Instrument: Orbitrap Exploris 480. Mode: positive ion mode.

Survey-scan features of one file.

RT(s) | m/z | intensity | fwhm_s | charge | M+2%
156 | 1050.026 | 1.5e4 | 4 | - | -
156 | 1062.459 | 1.4e4 | 8 | - | -
156 | 1098.967 | 1.4e4 | 10 | - | -
156 | 1074.961 | 1.1e4 | 9 | - | -
156 | 1059.003 | 1.1e4 | 6 | - | -
156 | 1077.524 | 5.4e4 | 10 | - | -
156 | 1051.526 | 3.2e4 | 7 | - | -
156 | 1052.088 | 2.7e4 | 9 | 1 | -
156 | 1083.345 | 2.5e4 | 8 | - | -
156 | 1053.922 | 2.3e4 | 10 | - | -
156 | 1060.445 | 2.3e4 | 7 | - | -
156 | 1056.043 | 2.1e4 | 5 | - | -
156 | 1088.044 | 1.5e4 | 5 | - | -
156 | 1075.227 | 1.4e4 | 10 | - | -
157 | 1092.329 | 4.2e4 | 10 | - | -
157 | 1091.341 | 3.5e4 | 10 | - | -
157 | 1057.481 | 2.3e4 | 9 | - | -
157 | 1061.521 | 2.1e4 | 8 | - | -
157 | 1060.526 | 1.3e4 | 9 | - | -
157 | 1067.590 | 1.3e4 | 7 | - | -
157 | 1088.610 | 1.3e4 | 6 | - | -
157 | 1052.032 | 1.3e4 | 6 | - | -
157 | 1056.593 | 1.3e4 | 10 | - | -
157 | 1093.641 | 1.2e4 | 10 | - | -
157 | 1097.544 | 1.2e4 | 7 | - | -
158 | 1078.336 | 4.6e4 | 10 | 1 | -
158 | 1068.783 | 3.5e4 | 10 | - | -
158 | 1050.837 | 2.7e4 | 10 | - | -
158 | 1077.920 | 2.6e4 | 9 | - | -
158 | 1082.064 | 2.3e4 | 6 | - | -
158 | 1083.622 | 2.1e4 | 10 | - | -
158 | 1059.292 | 1.7e4 | 10 | - | -
158 | 1074.072 | 1.7e4 | 5 | - | -
159 | 1093.790 | 3.9e4 | 10 | 1 | -
159 | 1091.901 | 3.5e4 | 10 | - | -
159 | 1069.737 | 3.3e4 | 6 | - | -
159 | 1079.940 | 2.8e4 | 10 | - | -
159 | 1088.351 | 2.5e4 | 4 | - | -
159 | 1073.324 | 2.5e4 | 9 | - | -
159 | 1053.475 | 2.4e4 | 9 | 1 | -
159 | 1051.308 | 2.2e4 | 9 | - | -
159 | 1063.305 | 2.1e4 | 6 | - | -
159 | 1060.052 | 2.0e4 | 9 | - | -
159 | 1050.895 | 1.7e4 | 10 | - | -
159 | 1082.961 | 1.7e4 | 7 | - | -
159 | 1074.018 | 1.5e4 | 8 | - | -
159 | 1069.340 | 1.2e4 | 7 | - | -
159 | 1077.226 | 1.2e4 | 6 | - | -
159 | 1099.321 | 2.9e4 | 4 | - | -
159 | 1097.627 | 2.5e4 | 10 | - | -
159 | 1088.513 | 2.4e4 | 4 | - | -
159 | 1092.046 | 2.4e4 | 8 | - | -
159 | 1075.459 | 2.2e4 | 10 | - | -
159 | 1084.065 | 2.0e4 | 4 | - | -
159 | 1066.894 | 1.9e4 | 4 | - | -
159 | 1065.314 | 1.9e4 | 9 | 1 | -
159 | 1073.892 | 1.5e4 | 9 | - | -
159 | 1058.519 | 1.4e4 | 6 | - | -
159 | 1082.025 | 9.8e3 | 6 | - | -
160 | 1054.758 | 4.9e4 | 10 | - | -
160 | 1093.329 | 4.6e4 | 10 | 1 | -
160 | 1094.942 | 4.6e4 | 10 | - | -
160 | 1050.501 | 4.5e4 | 10 | 1 | -
160 | 1055.590 | 3.3e4 | 9 | - | -
160 | 1063.513 | 2.9e4 | 9 | - | -
160 | 1082.629 | 2.0e4 | 10 | - | -
160 | 1057.050 | 1.3e4 | 4 | - | -
160 | 1065.053 | 1.3e4 | 5 | - | -
161 | 1090.339 | 5.6e4 | 10 | - | -
161 | 1065.526 | 5.0e4 | 10 | - | -
161 | 1077.051 | 2.5e4 | 10 | - | -
161 | 1083.480 | 2.1e4 | 6 | - | -
161 | 1054.526 | 1.9e4 | 10 | - | -
161 | 1076.526 | 4.7e4 | 10 | - | -
161 | 1070.857 | 2.9e4 | 10 | - | -
161 | 1080.075 | 2.0e4 | 10 | - | -
161 | 1086.072 | 1.9e4 | 7 | - | -
161 | 1086.609 | 1.3e4 | 10 | - | -
166 | 1123.966 | 2.3e4 | 7 | - | -
167 | 1123.754 | 3.5e4 | 5 | - | -
167 | 1145.079 | 1.7e4 | 9 | - | -
168 | 1115.032 | 1.4e4 | 6 | - | -
169 | 1134.089 | 2.8e4 | 9 | - | -
169 | 1116.940 | 1.7e4 | 9 | - | -
170 | 1101.047 | 2.7e4 | 7 | - | -
170 | 1148.655 | 2.0e4 | 4 | - | -
171 | 1133.719 | 2.3e4 | 4 | 1 | -
171 | 1121.733 | 2.3e4 | 7 | - | -
171 | 1127.065 | 1.5e4 | 4 | - | -
175 | 1171.574 | 4.1e4 | 6 | - | -
175 | 1159.526 | 3.1e4 | 5 | - | -
177 | 1184.778 | 5.6e4 | 5 | - | -
